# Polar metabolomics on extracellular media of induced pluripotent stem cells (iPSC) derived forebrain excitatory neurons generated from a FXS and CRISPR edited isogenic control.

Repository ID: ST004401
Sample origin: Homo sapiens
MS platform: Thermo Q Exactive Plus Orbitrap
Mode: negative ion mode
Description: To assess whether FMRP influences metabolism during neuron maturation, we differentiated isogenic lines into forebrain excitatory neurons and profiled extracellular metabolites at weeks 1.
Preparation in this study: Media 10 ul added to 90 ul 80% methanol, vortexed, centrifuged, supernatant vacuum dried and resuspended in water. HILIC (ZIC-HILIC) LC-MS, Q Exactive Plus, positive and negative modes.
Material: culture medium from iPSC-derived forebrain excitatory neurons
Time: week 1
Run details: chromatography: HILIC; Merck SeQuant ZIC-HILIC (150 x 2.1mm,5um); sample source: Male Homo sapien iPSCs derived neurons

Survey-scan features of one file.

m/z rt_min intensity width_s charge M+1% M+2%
148.014 3.19 4.4e4 6 - - -
403.049 3.19 4.3e4 4 - - -
120.032 3.19 3.9e4 17 - - -
225.053 3.19 3.4e4 4 - - -
293.127 3.19 3.4e4 6 - - -
291.112 3.19 3.3e4 24 - - -
229.120 3.19 3.0e4 4 - - -
176.020 3.22 2.8e5 16 2 21 -
126.930 3.22 1.1e5 6 - - -
753.147 3.22 8.3e4 13 - - -
187.098 3.22 8.0e4 13 - - -
106.036 3.22 7.6e4 7 - - -
227.068 3.22 7.1e4 10 - - -
124.014 3.22 6.2e4 27 - - -
142.050 3.22 5.4e4 10 - - -
171.030 3.22 5.2e4 10 - - -
164.057 3.22 4.5e4 7 - - -
175.098 3.22 4.4e4 7 - - -
92.013 3.22 4.3e4 6 - - -
163.025 3.22 4.1e4 6 - - -
192.089 3.22 3.9e4 7 - - -
367.028 3.22 3.8e4 20 - - -
321.122 3.22 3.5e4 13 - - -
228.108 3.22 3.3e4 4 - - -
257.104 3.22 2.9e4 4 - - -
157.086 3.24 4.3e4 14 - - -
235.083 3.24 3.0e4 4 - - -
269.104 3.24 3.0e4 33 - - -
352.042 3.25 1.0e5 20 - - -
128.926 3.27 9.5e4 11 - - -
375.031 3.27 8.0e4 22 - - -
564.137 3.27 3.1e4 20 1 31 -
117.020 3.29 1.5e5 7 - - -
85.945 3.29 6.0e4 9 - - -
158.081 3.29 5.6e4 45 - - -
308.127 3.29 3.1e4 26 - - -
774.126 3.31 4.9e4 10 - - -
185.154 3.31 4.3e4 9 - - -
137.939 3.34 5.2e4 10 - - -
194.905 3.34 4.9e4 10 - - -
95.979 3.34 4.4e4 46 - - -
164.890 3.34 3.7e4 9 - - -
242.566 3.34 3.5e4 4 - - -
233.104 3.34 3.1e4 13 - - -
111.044 3.36 3.9e4 12 - - -
170.081 3.39 1.1e5 26 - - -
88.039 3.39 5.5e4 12 - - -
107.031 3.39 3.5e4 9 - - -
106.036 3.41 6.8e4 9 - - -
125.054 3.41 4.0e4 6 - - -
94.037 3.41 3.9e4 22 - - -
286.141 3.41 3.1e4 27 - - -
104.024 3.46 1.7e5 10 - - -
123.030 3.46 9.9e4 27 - - -
135.038 3.46 9.2e4 17 - - -
72.992 3.46 7.9e4 26 - - -
186.041 3.46 6.8e4 50 - - -
180.041 3.46 6.0e4 61 - - -
148.070 3.46 5.8e4 13 - - -
72.008 3.46 5.6e4 42 - - -
151.014 3.46 4.5e4 10 - - -
194.056 3.46 4.3e4 7 - - -
137.009 3.46 4.3e4 32 - - -
148.014 3.46 3.5e4 7 - - -
119.060 3.48 3.0e5 134 - - -
117.020 3.48 2.9e5 9 - - -
120.019 3.48 2.9e5 14 - - -
201.078 3.48 2.8e5 133 - - -
94.003 3.48 2.7e5 17 - - -
228.089 3.48 2.6e5 76 - - -
89.013 3.48 2.4e5 125 - - -
160.062 3.48 2.4e5 64 - - -
158.071 3.48 2.4e5 101 - - -
162.078 3.48 2.3e5 92 - - -
159.030 3.48 2.3e5 101 - - -
147.030 3.48 2.3e5 43 - - -
188.057 3.48 2.2e5 64 - - -
138.030 3.48 2.2e5 67 - - -
191.057 3.48 2.1e5 91 - - -
169.051 3.48 2.0e5 94 - - -
239.105 3.48 2.0e5 100 - - -
166.061 3.48 2.0e5 53 - - -
151.050 3.48 1.9e5 91 - - -
143.035 3.48 1.9e5 43 - - -
178.061 3.48 1.9e5 23 - - -
211.073 3.48 1.8e5 94 - - -
243.100 3.48 1.8e5 20 - - -
176.046 3.48 1.8e5 14 - - -
199.073 3.48 1.7e5 94 - - -
110.043 3.48 1.7e5 133 - - -
148.062 3.48 1.7e5 65 - - -
227.104 3.48 1.7e5 20 - - -
135.019 3.48 1.7e5 183 - - -
151.061 3.48 1.6e5 23 - - -
205.073 3.48 1.6e5 92 - - -
162.030 3.48 1.6e5 160 - - -
176.082 3.48 1.6e5 94 - - -
193.072 3.48 1.6e5 43 - - -
140.045 3.48 1.6e5 48 - - -
113.034 3.48 1.5e5 94 - - -
97.003 3.48 1.5e5 7 - - -
179.057 3.48 1.5e5 13 - - -
127.050 3.48 1.5e5 160 - - -
201.089 3.48 1.5e5 17 - - -
203.057 3.48 1.5e5 69 - - -
94.040 3.48 1.4e5 12 - - -
176.057 3.48 1.4e5 134 - - -
224.094 3.48 1.4e5 88 - - -
223.073 3.48 1.4e5 17 - - -
79.029 3.48 1.3e5 14 - - -
115.014 3.48 1.3e5 12 - - -
177.041 3.48 1.3e5 159 - - -
170.046 3.48 1.2e5 14 - - -
100.998 3.48 1.2e5 10 - - -
217.073 3.48 1.2e5 14 - - -
119.035 3.48 1.2e5 14 - - -
167.057 3.48 1.2e5 141 - - -
149.035 3.48 1.1e5 133 - - -
172.051 3.48 1.1e5 100 - - -
129.018 3.48 1.1e5 134 - - -
146.046 3.48 1.1e5 16 - - -
232.084 3.48 1.1e5 49 - - -
187.073 3.48 1.1e5 49 - - -
252.100 3.48 1.1e5 84 - - -
189.041 3.48 1.0e5 26 - - -
84.019 3.48 1.0e5 19 - - -
123.066 3.48 1.0e5 14 - - -
147.055 3.48 1.0e5 100 - - -
180.077 3.48 9.7e4 100 - - -
149.054 3.48 9.3e4 20 - - -
187.098 3.48 9.1e4 29 - - -
126.030 3.48 9.1e4 40 - - -
264.100 3.48 8.9e4 10 - - -
164.057 3.48 8.9e4 7 - - -
137.071 3.48 8.7e4 17 - - -
73.016 3.48 8.4e4 20 - - -
178.073 3.48 8.2e4 17 - - -
126.019 3.48 8.1e4 129 - - -
116.034 3.48 8.0e4 25 - - -
149.071 3.48 8.0e4 9 - - -
164.065 3.48 7.9e4 20 - - -
141.030 3.48 7.7e4 13 - - -
109.003 3.48 7.7e4 14 - - -
109.051 3.48 7.7e4 4 - - -
207.088 3.48 7.4e4 67 - - -
170.072 3.48 7.4e4 12 - - -
189.089 3.48 7.3e4 27 - - -
151.070 3.48 7.3e4 46 - - -
76.987 3.48 7.3e4 7 - - -
155.045 3.48 6.8e4 16 - - -
99.008 3.48 6.8e4 19 - - -
182.056 3.48 6.6e4 17 - - -
231.100 3.48 6.5e4 10 - - -
257.079 3.48 6.4e4 4 - - -
192.088 3.48 6.3e4 10 - - -
121.003 3.48 6.2e4 23 - - -
119.048 3.48 6.2e4 17 - - -
152.082 3.48 6.2e4 19 - - -
208.062 3.48 6.1e4 26 - - -
221.104 3.48 6.1e4 5 - - -
103.029 3.48 5.9e4 7 - - -
163.069 3.48 5.8e4 20 - - -
259.095 3.48 5.8e4 7 - - -
153.066 3.48 5.8e4 20 - - -
174.030 3.48 5.7e4 9 - - -
168.041 3.48 5.7e4 87 - - -
131.060 3.48 5.6e4 17 - - -
224.057 3.48 5.6e4 7 - - -
192.077 3.48 5.5e4 12 - - -
129.045 3.48 5.5e4 17 - - -
134.059 3.48 5.4e4 9 - - -
296.127 3.48 5.4e4 17 - - -
206.068 3.48 5.3e4 17 - - -
162.041 3.48 5.3e4 20 - - -
190.081 3.48 5.2e4 22 - - -
204.052 3.48 5.2e4 17 - - -
125.071 3.48 5.2e4 12 - - -
221.068 3.48 5.1e4 7 - - -
99.055 3.48 5.1e4 12 - - -
186.067 3.48 5.1e4 14 - - -
127.014 3.48 5.1e4 12 - - -
168.077 3.48 4.9e4 26 - - -
280.096 3.48 4.7e4 14 - - -
112.003 3.48 4.7e4 9 - - -
179.093 3.48 4.6e4 6 - - -
110.071 3.48 4.5e4 12 - - -
145.015 3.48 4.5e4 6 - - -
265.121 3.48 4.5e4 19 - - -
121.014 3.48 4.4e4 16 - - -
285.111 3.48 4.3e4 4 - - -
256.095 3.48 4.2e4 16 - - -
160.087 3.48 4.0e4 16 - - -
112.014 3.48 3.8e4 13 - - -
309.122 3.48 3.6e4 4 - - -
112.998 3.48 3.5e4 6 - - -
232.120 3.48 3.3e4 4 - - -
242.116 3.48 3.3e4 4 - - -
247.095 3.48 3.2e4 4 - - -
71.012 3.51 5.3e4 55 - - -
228.100 3.51 3.3e4 7 - - -
150.041 3.53 4.3e4 22 - - -
312.011 3.55 5.7e4 74 - - -
164.020 3.55 4.3e4 6 - - -
282.252 3.55 3.2e4 4 - - -
185.154 3.58 4.1e4 10 - - -
254.076 3.58 3.0e4 6 - - -
178.025 3.60 3.0e4 6 - - -
88.047 3.63 2.9e5 23 - - -
181.051 3.63 7.1e4 82 - - -
192.077 3.63 6.7e4 9 - - -
122.966 3.63 6.2e4 14 - - -
220.101 3.63 4.8e4 7 - - -
188.939 3.63 3.4e4 13 - - -
242.080 3.63 3.3e4 4 - - -
111.044 3.63 3.1e4 6 - - -
304.132 3.63 3.0e4 4 - - -
87.041 3.65 5.0e4 10 - - -
116.927 3.68 2.5e5 159 - - -
117.020 3.68 2.0e5 4 - - -
165.018 3.68 4.1e4 19 - - -
95.060 3.70 8.7e4 156 - - -
106.036 3.70 8.1e4 20 - - -
263.077 3.70 7.2e4 32 1 10 -
76.987 3.70 6.0e4 9 - - -
124.014 3.70 4.7e4 6 - - -
158.081 3.70 3.8e4 14 - - -
99.008 3.70 3.2e4 9 - - -
174.086 3.70 3.1e4 6 - - -
133.991 3.72 2.2e5 14 - - -
137.940 3.72 5.6e4 12 - - -
164.021 3.72 5.6e4 7 - - -
181.072 3.72 3.2e4 6 - - -
157.086 3.75 4.2e4 26 - - -
230.041 3.77 4.1e4 13 - - -
346.130 3.77 4.0e4 10 - - -
80.010 3.77 3.0e4 6 - - -
152.001 3.80 1.4e5 29 - - -
138.055 3.80 1.1e5 20 - - -
141.020 3.80 6.9e4 30 - - -
294.111 3.80 5.9e4 7 - - -
188.082 3.80 5.6e4 27 - - -
175.025 3.80 5.1e4 22 - - -
136.039 3.80 5.0e4 48 - - -
129.045 3.80 4.9e4 23 - - -
110.071 3.80 4.8e4 12 - - -
190.048 3.80 4.7e4 6 - - -
344.130 3.80 3.5e4 12 - - -
178.081 3.80 3.2e4 6 - - -
166.050 3.82 1.6e5 17 - - -
345.126 3.82 1.6e5 11 - - -
96.044 3.82 6.1e4 35 - - -
107.060 3.82 5.7e4 30 - - -
280.132 3.82 5.4e4 4 - - -
137.054 3.82 5.2e4 20 - - -
173.065 3.82 5.1e4 9 - - -
179.093 3.82 4.6e4 12 - - -
152.082 3.82 4.5e4 14 - - -
145.059 3.82 4.5e4 13 - - -
186.067 3.82 4.5e4 19 - - -
103.029 3.82 4.1e4 14 - - -
211.081 3.82 4.0e4 9 - - -
112.984 3.82 3.4e4 6 - - -
117.020 3.84 1.7e5 10 - - -
175.080 3.84 8.2e4 25 - - -
76.987 3.84 6.3e4 6 - - -
127.014 3.84 4.7e4 14 - - -
120.032 3.84 4.6e4 22 - - -
124.059 3.84 4.5e4 23 - - -
131.060 3.87 6.7e4 46 - - -
259.055 3.87 5.5e4 16 - - -
84.044 3.87 4.9e4 52 - - -
168.077 3.87 4.5e4 12 - - -
164.034 3.87 4.5e4 12 - - -
125.054 3.87 3.6e4 6 - - -
144.066 3.89 1.6e5 56 - - -
194.905 3.89 4.0e4 6 - - -
112.076 3.89 3.8e4 10 - - -
224.104 3.90 1.3e5 26 - - -
106.043 3.92 5.5e4 7 - - -
95.979 3.92 4.6e4 29 - - -
185.154 3.92 4.5e4 14 - - -
211.082 3.92 3.4e4 6 - - -
238.093 3.92 3.4e4 7 - - -
151.039 3.94 4.7e4 10 - - -
94.037 3.94 4.6e4 20 - - -
155.070 3.94 4.0e4 9 - - -
126.055 3.96 6.7e4 48 - - -
208.062 3.96 5.2e4 9 - - -
112.003 3.96 4.4e4 20 - - -
107.031 3.96 4.1e4 6 - - -
162.959 3.99 1.3e5 78 - - -
136.990 4.01 9.1e4 19 - - -
255.089 4.01 6.3e4 25 - - -
188.939 4.01 4.4e4 9 - - -
150.041 4.01 3.6e4 16 - - -
268.925 4.01 3.4e4 9 - - -
216.052 4.04 5.1e4 58 - - -
122.966 4.04 4.9e4 54 - - -
205.092 4.04 4.5e4 23 - - -
290.116 4.04 4.5e4 7 - - -
117.020 4.06 2.4e5 16 - - -
200.057 4.06 2.2e5 120 - - -
142.040 4.06 1.8e5 101 - - -
182.046 4.06 1.6e5 38 - - -
199.062 4.06 1.6e5 127 - - -
185.046 4.06 1.3e5 133 - - -
172.070 4.06 1.3e5 97 - - -
112.039 4.06 1.3e5 212 - - -
108.032 4.06 1.2e5 154 - - -
212.057 4.06 1.1e5 101 - - -
144.019 4.06 1.1e5 87 - - -
190.062 4.06 1.0e5 54 - - -
219.088 4.06 9.0e4 43 - - -
187.081 4.06 8.5e4 29 - - -
170.072 4.06 8.1e4 15 - - -
189.089 4.06 7.8e4 33 - - -
215.068 4.06 7.4e4 41 - - -
215.057 4.06 7.0e4 42 - - -
113.023 4.06 7.0e4 149 - - -
217.084 4.06 6.7e4 36 - - -
92.013 4.06 6.7e4 33 - - -
188.046 4.06 6.6e4 7 - - -
124.014 4.06 6.4e4 32 - - -
178.073 4.06 6.3e4 32 - - -
214.109 4.06 6.3e4 48 - - -
162.041 4.06 5.9e4 29 - - -
186.067 4.06 5.8e4 7 - - -
206.068 4.06 5.7e4 32 - - -
199.081 4.06 5.6e4 48 - - -
119.048 4.06 5.5e4 25 - - -
198.041 4.06 5.4e4 6 - - -
199.098 4.06 5.4e4 65 - - -
192.077 4.06 5.4e4 35 - - -
110.071 4.06 5.3e4 10 - - -
194.056 4.06 5.0e4 12 - - -
163.069 4.06 4.8e4 25 - - -
245.079 4.06 4.7e4 4 - - -
153.066 4.06 4.6e4 10 - - -
163.025 4.06 4.5e4 7 - - -
123.038 4.06 4.4e4 23 - - -
182.056 4.06 4.3e4 9 - - -
175.098 4.06 4.3e4 10 - - -
147.019 4.06 4.2e4 15 - - -
179.093 4.06 4.2e4 26 - - -
160.087 4.06 4.1e4 17 - - -
221.068 4.06 4.1e4 12 - - -
271.131 4.06 4.1e4 7 - - -
83.032 4.06 3.8e4 9 - - -
203.068 4.06 3.7e4 7 - - -
321.122 4.06 3.7e4 4 - - -
173.065 4.06 3.5e4 19 - - -
121.014 4.06 3.5e4 9 - - -
197.046 4.06 3.2e4 7 - - -
145.014 4.06 3.0e4 6 - - -
259.131 4.06 3.0e4 4 - - -
115.029 4.08 1.2e5 41 - - -
228.932 4.08 9.3e4 71 - - -
100.998 4.08 9.1e4 54 - - -
149.082 4.08 8.8e4 30 - - -
174.041 4.08 8.3e4 113 - - -
109.003 4.08 8.0e4 23 - - -
112.050 4.08 7.5e4 75 - - -
141.066 4.08 7.3e4 74 - - -
282.111 4.08 7.3e4 65 - - -
139.014 4.08 6.6e4 97 - - -
215.104 4.08 6.5e4 48 - - -
121.003 4.08 6.4e4 54 - - -
148.070 4.08 6.0e4 42 - - -
188.082 4.08 5.9e4 29 - - -
145.059 4.08 5.3e4 15 - - -
152.082 4.08 5.3e4 6 - - -
125.071 4.08 4.7e4 42 - - -
137.940 4.08 4.6e4 36 - - -
149.071 4.08 4.6e4 6 - - -
181.072 4.08 4.4e4 9 - - -
77.013 4.08 3.8e4 6 - - -
178.081 4.08 3.6e4 16 - - -
228.100 4.08 3.5e4 4 - - -
100.984 4.11 7.9e4 94 - - -
334.897 4.11 2.9e4 55 - - -
154.946 4.16 3.6e4 6 - - -
136.998 4.18 6.2e4 95 - - -
163.112 4.18 5.7e4 15 - - -
163.014 4.18 4.5e4 13 - - -
150.041 4.18 3.2e4 9 - - -
235.134 4.18 3.0e4 17 - - -
141.030 4.21 6.4e4 52 - - -
171.030 4.21 5.5e4 16 - - -
174.030 4.21 5.2e4 25 - - -
284.127 4.21 4.1e4 13 - - -
73.016 4.25 6.6e4 29 - - -
167.107 4.25 4.3e4 10 - - -
85.003 4.25 4.2e4 6 - - -
117.020 4.28 1.9e5 7 - - -
100.003 4.28 9.3e4 32 - - -
168.049 4.28 7.2e4 96 - - -
189.089 4.28 6.5e4 30 - - -
83.032 4.28 6.3e4 9 - - -
137.071 4.28 5.9e4 7 - - -
162.041 4.28 5.5e4 7 - - -
